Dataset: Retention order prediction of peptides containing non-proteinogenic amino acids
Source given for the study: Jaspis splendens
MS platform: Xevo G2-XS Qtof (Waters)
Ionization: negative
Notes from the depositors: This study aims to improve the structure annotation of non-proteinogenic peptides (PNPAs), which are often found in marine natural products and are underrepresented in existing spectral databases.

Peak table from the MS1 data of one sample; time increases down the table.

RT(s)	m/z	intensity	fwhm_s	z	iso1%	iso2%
460	215.167	4.3e2	1	-	-	-
460	199.802	3.8e2	3	-	-	-
460	100.938	3.2e2	1	-	-	-
461	215.163	4.8e2	1	-	-	-
461	155.147	2.4e2	1	-	-	-
461	293.170	6.2e2	1	1	29	-
462	199.134	2.7e2	1	-	-	-
463	199.804	6.0e2	1	-	-	-
463	725.252	3.3e2	1	-	-	-
463	195.818	5.3e2	2	-	-	-
463	325.184	4.7e2	1	-	-	-
464	195.808	5.9e2	1	-	-	-
464	227.166	4.4e2	1	-	-	-
464	100.936	2.8e2	1	-	-	-
464	725.259	2.6e2	1	-	-	-
464	100.931	2.5e2	2	-	-	-
464	199.805	4.9e2	1	-	-	-
464	725.244	4.7e2	1	1	63	-
465	723.245	4.7e2	2	-	-	-
465	725.243	4.8e2	2	-	-	-
466	100.936	3.4e2	1	-	-	-
466	213.147	3.3e2	1	-	-	-
467	294.176	2.5e2	0	-	-	-
467	199.807	3.6e2	2	-	-	-
467	199.131	2.5e2	1	-	-	-
467	100.931	2.7e2	1	-	-	-
467	293.174	3.1e2	2	-	-	-
468	309.183	2.6e2	2	-	-	-
468	197.803	4.6e2	2	-	-	-
469	309.168	5.1e2	1	-	-	-
470	293.185	2.7e2	1	-	-	-
471	309.166	4.4e2	2	-	-	-
471	100.931	2.9e2	1	-	-	-
472	215.163	3.0e2	1	-	-	-
472	179.843	2.7e2	0	-	-	-
472	195.817	5.1e2	1	-	-	-
472	117.930	3.4e2	1	-	-	-
472	116.934	3.8e2	1	-	-	-
472	117.927	2.4e2	1	-	-	-
473	213.148	3.3e2	1	-	-	-
